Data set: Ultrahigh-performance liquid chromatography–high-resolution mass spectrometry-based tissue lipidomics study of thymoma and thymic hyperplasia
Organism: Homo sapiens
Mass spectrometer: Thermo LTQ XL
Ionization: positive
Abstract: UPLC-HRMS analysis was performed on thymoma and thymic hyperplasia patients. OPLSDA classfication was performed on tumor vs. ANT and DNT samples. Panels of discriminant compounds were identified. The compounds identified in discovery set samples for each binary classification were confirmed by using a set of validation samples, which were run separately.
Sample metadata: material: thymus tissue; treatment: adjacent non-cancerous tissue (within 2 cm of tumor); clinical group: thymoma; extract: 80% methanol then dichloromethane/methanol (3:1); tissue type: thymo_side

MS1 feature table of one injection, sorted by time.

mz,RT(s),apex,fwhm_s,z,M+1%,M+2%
446.419,60,5.9e4,5,1,16,-
408.367,60,5.5e4,6,1,15,-
959.605,60,3.2e4,5,1,35,-
548.368,60,2.5e4,6,1,28,-
429.403,60,2.3e4,9,-,-,-
319.284,60,1.6e4,6,-,-,-
550.269,60,1.5e4,5,1,30,-
676.473,60,1.4e4,8,1,41,-
1009.621,60,1.4e4,4,-,-,-
660.477,60,9.5e3,5,-,-,-
445.366,60,9.0e3,5,-,-,-
468.327,60,8.4e3,6,-,-,-
499.370,60,8.0e3,5,-,-,-
297.082,60,7.9e3,5,-,-,-
704.503,60,6.6e3,9,1,55,-
933.590,60,5.8e3,5,-,-,-
522.275,60,5.3e3,6,-,-,-
120.078,60,4.2e3,7,-,-,-
508.434,61,6.5e4,5,1,21,-
463.376,61,3.6e4,5,1,16,-
322.273,61,3.3e4,5,-,-,-
403.351,61,2.9e4,8,-,-,-
305.247,61,1.6e4,5,-,-,-
361.232,61,1.1e4,4,-,-,-
427.356,61,8.3e3,7,-,-,-
892.651,61,8.3e3,5,-,-,-
390.312,61,6.6e3,6,-,-,-
510.318,61,6.1e3,5,-,-,-
350.305,62,4.3e4,5,-,-,-
401.408,62,2.5e4,7,1,29,-
244.190,62,2.3e4,7,-,-,-
848.626,62,1.0e4,5,1,56,-
337.272,62,8.3e3,6,-,-,-
435.368,62,6.8e3,4,-,-,-
265.007,62,4.7e3,19,-,-,-
102.125,62,4.5e3,16,-,-,-
528.860,62,3.5e3,5,-,-,-
320.315,63,3.4e4,5,1,12,-
275.258,63,2.6e4,5,-,-,-
804.600,63,1.6e4,6,1,46,-
466.408,63,1.1e4,8,-,-,-
338.341,63,1.1e4,6,-,-,-
842.647,63,5.7e3,5,-,-,-
455.342,63,4.3e3,5,-,-,-
256.175,63,4.1e3,10,-,-,-
484.303,64,2.7e4,6,1,22,-
559.517,64,2.5e4,5,1,37,-
297.289,64,2.3e4,7,-,-,-
422.382,64,2.2e4,5,-,-,-
760.573,64,2.0e4,6,1,46,-
284.222,64,1.6e4,4,-,-,-
384.310,64,1.3e4,7,-,-,-
548.311,64,1.1e4,6,-,-,-
200.164,64,7.2e3,8,-,-,-
510.352,64,7.1e3,9,-,-,-
238.216,64,6.7e3,4,-,-,-
268.227,64,6.2e3,5,-,-,-
377.324,64,6.2e3,5,-,-,-
388.392,64,5.5e3,15,-,-,-
328.356,64,5.4e3,4,-,-,-
144.981,64,5.0e3,17,-,-,-
364.356,64,4.5e3,5,-,-,-
216.159,64,4.0e3,7,-,-,-
125.070,64,3.2e3,9,-,-,-
716.548,65,2.3e4,6,1,37,-
325.321,65,1.7e4,7,-,-,-
554.172,65,1.2e4,4,1,27,-
733.513,65,1.0e4,6,2,56,-
537.372,65,9.0e3,4,2,55,-
333.299,65,8.3e3,4,-,-,-
755.527,65,6.3e3,7,2,120,-
414.392,65,6.2e3,8,-,-,-
364.214,65,4.9e3,5,-,-,-
777.538,65,4.4e3,5,2,140,-
221.060,65,3.5e3,11,-,-,-
232.049,65,3.4e3,14,-,-,-
968.660,65,3.0e3,8,-,-,-
377.210,66,7.1e4,5,1,10,-
672.523,66,3.8e4,6,1,34,-
378.356,66,3.5e4,6,1,15,20
467.277,66,2.9e4,8,1,25,-
298.346,66,2.7e4,6,1,12,-
430.387,66,1.6e4,6,-,-,-
382.439,66,1.3e4,5,-,-,-
482.358,66,1.2e4,6,-,-,-
232.172,66,1.2e4,5,-,-,-
582.203,66,9.8e3,5,-,-,-
532.336,66,8.4e3,7,-,-,-
504.322,66,8.2e3,7,-,-,-
438.295,66,7.5e3,5,-,-,-
205.074,66,6.0e3,16,-,-,-
422.267,66,4.7e3,4,-,-,-
430.409,66,4.1e3,10,-,-,-
172.115,67,6.2e4,5,-,-,-
689.488,67,1.1e4,5,2,72,-
711.501,67,1.1e4,6,2,95,-
376.317,67,1.0e4,5,-,-,-
515.360,67,9.6e3,7,-,-,-
530.329,67,7.8e3,6,-,-,-
526.311,67,7.7e3,6,-,-,-
143.154,67,7.5e3,13,-,-,-
493.347,67,7.1e3,6,-,-,-
182.165,67,5.3e3,14,-,-,-
306.299,67,5.0e3,11,-,-,-
240.180,67,4.4e3,10,-,-,-
151.096,67,4.2e3,5,-,-,-
457.471,67,4.1e3,4,-,-,-
156.149,67,3.1e3,13,-,-,-
167.154,67,3.0e3,13,-,-,-
628.497,68,4.2e4,6,1,27,-
427.424,68,3.8e4,5,1,20,-
667.476,68,1.4e4,5,2,66,-
501.496,68,8.0e3,6,-,-,-
924.635,68,7.3e3,7,1,40,-
334.331,68,7.0e3,5,-,-,-
460.253,68,6.8e3,16,-,-,-
508.373,68,6.7e3,7,-,-,-
141.138,68,6.0e3,7,-,-,-
370.402,68,5.0e3,4,-,-,-
102.128,68,4.8e3,14,-,-,-
554.439,68,4.2e3,4,-,-,-
157.133,68,4.1e3,20,-,-,-
384.934,68,3.3e3,10,-,-,-
115.122,69,5.4e4,16,-,-,-
311.013,69,5.3e4,19,-,-,-
584.471,69,4.7e4,5,1,21,-
436.340,69,4.1e4,12,1,20,-
116.143,69,2.9e4,13,-,-,-
645.462,69,1.9e4,6,2,57,-
103.111,69,1.6e4,8,-,-,-
125.107,69,1.5e4,10,-,-,-
139.122,69,1.5e4,14,-,-,-
488.298,69,1.4e4,7,1,30,-
324.216,69,1.3e4,8,-,-,-
100.111,69,1.1e4,15,-,-,-
184.180,69,1.1e4,14,-,-,-
880.606,69,7.3e3,7,1,45,-
558.352,69,6.6e3,5,-,-,-
223.148,69,4.3e3,17,-,-,-
231.970,69,4.0e3,9,-,-,-
175.163,69,3.9e3,12,-,-,-
150.112,69,3.3e3,6,-,-,-
378.999,69,2.9e3,5,-,-,-
540.445,70,5.4e4,6,1,17,-
544.361,70,5.1e4,6,1,25,-
145.169,70,4.9e4,12,-,-,-
385.378,70,3.3e4,4,1,15,-
250.956,70,2.5e4,15,-,-,-
125.986,70,2.4e4,19,-,-,-
623.449,70,1.5e4,4,2,67,-
836.582,70,6.9e3,7,-,-,-
792.556,70,6.8e3,11,-,-,-
141.138,70,5.7e3,19,-,-,-
259.966,70,4.3e3,12,-,-,-
416.371,70,4.2e3,7,-,-,-
187.126,70,3.4e3,18,-,-,-
194.060,70,2.9e3,18,-,-,-
422.347,71,5.4e4,5,1,11,-
256.227,71,4.9e4,10,-,-,-
372.346,71,4.6e4,5,1,11,-
610.458,71,1.3e4,5,1,36,-
601.436,71,1.2e4,5,2,71,-
450.377,71,1.1e4,4,-,-,-
579.423,71,7.8e3,8,2,72,-
436.397,71,7.5e3,9,-,-,-
459.414,72,6.1e4,5,1,12,-
496.419,72,5.1e4,8,1,16,-
565.401,72,1.9e4,7,-,-,-
557.411,72,8.3e3,6,-,-,-
524.449,72,4.1e3,14,-,-,-
256.263,73,5.4e4,6,1,8,-
131.085,73,2.8e4,5,-,-,-
198.185,73,1.6e4,10,-,-,-
444.377,73,7.3e3,6,-,-,-
393.205,73,7.1e3,5,-,-,-
107.847,73,6.1e3,5,-,-,-
399.320,73,6.1e3,6,-,-,-
273.253,73,4.1e3,9,-,-,-
480.423,73,4.0e3,10,-,-,-
457.397,73,3.7e3,5,-,-,-
105.069,73,3.0e3,5,-,-,-
163.148,74,7.3e4,11,-,-,-
270.243,74,6.9e4,6,1,7,-
191.143,74,6.3e4,10,1,7,-
771.643,74,5.8e4,4,1,36,12
452.393,74,4.4e4,9,1,15,-
107.085,74,3.5e4,5,-,-,-
149.132,74,2.4e4,5,-,-,-
371.100,74,1.6e4,5,-,-,-
209.177,74,1.5e4,11,-,-,-
244.185,74,1.5e4,13,-,-,-
398.434,74,1.5e4,6,1,27,-
208.169,74,1.4e4,11,-,-,-
147.116,74,8.2e3,7,-,-,-
109.100,74,8.0e3,10,-,-,-
368.315,74,8.0e3,12,-,-,-
262.237,74,5.7e3,6,-,-,-
125.095,74,4.6e3,6,-,-,-
117.069,74,3.0e3,9,-,-,-
408.367,75,3.0e4,9,1,16,-
537.533,75,2.9e4,5,1,25,-
448.183,75,2.8e4,5,1,14,-
244.186,75,1.6e4,11,-,-,-
327.336,75,1.6e4,5,-,-,-
668.598,75,1.4e4,9,-,-,-
366.230,75,1.2e4,4,-,-,-
328.320,75,1.1e4,9,-,-,-
196.844,75,1.0e4,7,-,-,-
431.361,75,1.0e4,5,-,-,-
458.304,75,9.5e3,4,-,-,-
258.279,75,8.3e3,16,-,-,-
244.180,75,6.6e3,8,-,-,-
535.397,75,5.8e3,5,2,79,-
433.247,75,5.6e3,10,-,-,-
550.383,75,5.4e3,8,-,-,-
1008.736,75,5.4e3,4,-,-,-
431.420,75,5.2e3,5,-,-,-
257.230,75,4.1e3,7,-,-,-
368.424,75,3.8e3,11,-,-,-
237.185,75,3.4e3,8,-,-,-
127.075,75,2.9e3,9,-,-,-
272.222,76,5.0e4,5,1,8,-
428.408,76,4.9e4,6,1,19,-
562.480,76,2.2e4,5,1,44,-
917.782,76,2.1e4,5,1,52,-
272.294,76,8.4e3,7,-,-,-
111.080,76,6.5e3,10,-,-,-
513.384,76,4.8e3,5,-,-,-
822.512,76,4.6e3,5,-,-,-
244.201,76,4.6e3,9,-,-,-
566.411,76,4.1e3,7,-,-,-
301.284,76,3.1e3,11,-,-,-
682.517,77,1.5e4,8,-,-,-
273.493,77,7.5e3,15,-,-,-
198.737,77,5.5e3,25,-,-,-
585.530,77,4.8e3,7,-,-,-
667.595,78,2.5e4,9,-,-,-
966.787,78,2.4e4,7,1,57,34
507.269,78,2.0e4,7,1,25,-
244.196,78,1.5e4,11,-,-,-
696.505,78,1.3e4,6,1,30,-
376.317,78,1.3e4,7,-,-,-
427.301,78,7.1e3,8,-,-,-
164.151,78,5.3e3,9,-,-,-
320.234,78,5.0e3,4,-,-,-
121.100,78,4.7e3,10,-,-,-
964.709,78,4.3e3,5,1,67,-
1012.791,78,4.2e3,6,-,-,-
1082.754,78,3.8e3,6,-,-,-
549.406,78,3.6e3,7,-,-,-
415.235,79,6.9e4,9,1,13,-
656.030,79,4.6e4,5,2,79,-
634.535,79,2.9e4,7,1,40,-
453.165,79,2.2e4,7,1,22,-
266.172,79,1.7e4,5,-,-,-
369.239,79,1.2e4,5,-,-,-
211.169,79,1.2e4,10,-,-,-
490.892,79,1.1e4,4,2,36,-
735.481,79,1.1e4,5,-,-,-
122.080,79,1.1e4,8,-,-,-
221.175,79,8.9e3,5,-,-,-
706.503,79,7.2e3,6,-,-,-
228.207,79,6.7e3,11,-,-,-
632.028,79,6.3e3,4,-,-,-
374.302,79,6.2e3,7,-,-,-
294.167,79,5.4e3,4,-,-,-
222.182,79,5.2e3,5,-,-,-
1017.759,79,4.8e3,4,-,-,-
133.101,79,4.7e3,7,-,-,-
481.312,79,4.6e3,12,-,-,-
689.578,79,4.2e3,6,-,-,-
736.073,79,4.1e3,5,-,-,-
198.724,79,3.2e3,13,-,-,-
686.571,80,6.7e4,7,1,30,7
227.164,80,6.6e4,6,1,7,-
745.511,80,5.8e4,6,1,33,10
683.540,80,5.4e4,5,1,36,7
105.042,80,5.1e4,5,-,-,-
680.532,80,5.0e4,4,2,94,-
707.500,80,3.6e4,8,1,35,9
793.624,80,3.0e4,8,1,49,15
146.165,80,2.8e4,5,-,-,-
331.283,80,2.8e4,7,1,15,-
708.053,80,2.1e4,4,2,96,-
250.177,80,1.9e4,5,-,-,-
181.158,80,1.6e4,11,-,-,-
509.340,80,1.5e4,10,-,-,-
313.273,80,1.5e4,7,-,-,-
445.373,80,1.5e4,6,-,-,-
403.351,80,1.4e4,6,-,-,-
738.583,80,1.4e4,5,-,-,-
196.841,80,1.4e4,18,-,-,-
813.497,80,1.2e4,6,1,53,-
362.302,80,1.1e4,5,-,-,-
526.290,80,1.0e4,12,-,-,-
249.169,80,9.7e3,4,-,-,-
684.053,80,9.5e3,4,-,-,-
340.393,80,9.1e3,6,-,-,-
406.327,80,8.4e3,8,-,-,-
916.752,80,7.8e3,6,-,-,-
534.352,80,7.4e3,8,-,-,-
1015.793,80,5.9e3,5,1,67,-
612.552,80,5.8e3,7,-,-,-
523.243,80,5.8e3,7,-,-,-
350.256,80,5.8e3,4,-,-,-
965.757,80,4.7e3,4,-,-,-
198.739,80,4.7e3,8,-,-,-
175.148,80,4.4e3,10,-,-,-
282.271,80,4.4e3,9,-,-,-
483.222,80,4.4e3,12,-,-,-
1050.741,80,4.3e3,7,-,-,-
626.408,80,3.8e3,5,-,-,-
617.952,80,3.7e3,26,-,-,-
704.582,80,3.6e3,6,-,-,-
1099.747,80,3.6e3,5,-,-,-
196.761,80,3.2e3,15,-,-,-
847.489,80,3.0e3,7,-,-,-
802.487,80,3.0e3,7,-,-,-
690.529,81,3.1e4,8,-,-,-
364.341,81,2.2e4,12,1,19,-
769.468,81,1.9e4,8,1,50,-
198.733,81,1.1e4,5,-,-,-
193.158,81,1.1e4,11,-,-,-
447.251,81,8.7e3,10,-,-,-
920.685,81,7.9e3,5,1,72,-
815.474,81,7.3e3,7,1,43,-
1085.755,81,6.8e3,5,-,-,-
565.290,81,5.5e3,7,-,-,-
175.118,81,3.5e3,7,-,-,-
1076.846,81,3.5e3,5,-,-,-
767.467,81,3.5e3,7,-,-,-
353.273,81,3.3e3,6,-,-,-
241.389,81,3.3e3,12,-,-,-
286.237,81,3.2e3,12,-,-,-
315.285,81,3.2e3,22,-,-,-
902.123,81,2.9e3,5,-,-,-
565.402,82,4.3e4,6,1,45,-
356.351,82,3.0e4,7,1,28,-
549.316,82,2.4e4,8,1,36,-
228.192,82,1.2e4,3,-,-,-
429.142,82,5.4e3,10,-,-,-
308.294,82,5.3e3,8,-,-,-
857.595,82,4.7e3,6,2,117,-
635.479,82,4.2e3,4,-,-,-
214.180,82,3.9e3,15,-,-,-
300.201,82,3.2e3,9,-,-,-
753.506,82,3.2e3,5,-,-,-
819.493,82,3.2e3,6,-,-,-
401.247,83,6.9e4,11,1,12,-
461.303,83,3.5e4,11,1,23,-
384.346,83,2.0e4,12,1,22,-
535.225,83,9.4e3,12,-,-,-
592.417,83,7.4e3,4,-,-,-
801.484,83,6.4e3,8,-,-,-
876.659,83,6.0e3,6,-,-,-
488.392,83,5.6e3,36,-,-,-
578.077,83,4.3e3,9,-,-,-
338.340,83,3.7e3,6,-,-,-
132.101,84,6.7e4,38,-,-,-
714.602,84,5.1e4,6,1,34,9
527.334,84,3.3e4,11,1,30,-
610.459,84,1.4e4,6,-,-,-
320.315,84,1.3e4,6,-,-,-
546.434,84,1.2e4,7,1,37,-
713.605,84,1.1e4,7,-,-,-
832.632,84,9.1e3,6,1,35,-
504.324,84,3.7e3,4,-,-,-
563.402,84,3.2e3,7,-,-,-
386.398,84,3.0e3,5,-,-,-
399.393,85,1.0e4,9,1,23,-
835.581,85,6.2e3,7,2,122,-
350.304,85,5.2e3,8,-,-,-
548.390,85,4.4e3,6,3,72,-
348.346,85,3.9e3,6,-,-,-
397.377,85,3.8e3,13,-,-,-
390.356,85,3.2e3,7,-,-,-
530.345,86,5.9e4,15,1,19,21
111.091,86,5.2e4,10,-,-,-
429.404,86,2.3e4,23,1,23,12
316.309,86,1.6e4,6,2,58,-
628.192,86,1.2e4,6,1,34,20
788.605,86,8.6e3,5,1,49,-
488.298,86,7.6e3,14,1,25,-
813.570,86,6.8e3,7,2,80,-
615.579,86,6.1e3,10,1,44,-
446.375,86,3.9e3,16,-,-,-
469.233,86,3.8e3,13,-,-,-
577.271,86,3.1e3,12,-,-,-
606.507,87,2.2e4,6,1,35,-
791.556,87,1.0e4,7,2,87,-
413.408,87,5.5e3,9,-,-,-
667.610,87,3.0e3,8,-,-,-
447.377,87,2.9e3,6,-,-,-
656.222,88,5.8e3,5,-,-,-
427.424,88,5.0e3,6,-,-,-
382.366,88,3.2e3,5,-,-,-
113.107,89,7.4e4,4,-,-,-
379.367,89,4.8e4,9,1,12,-
426.465,89,1.7e4,6,1,19,-
351.336,89,1.6e4,10,1,21,-
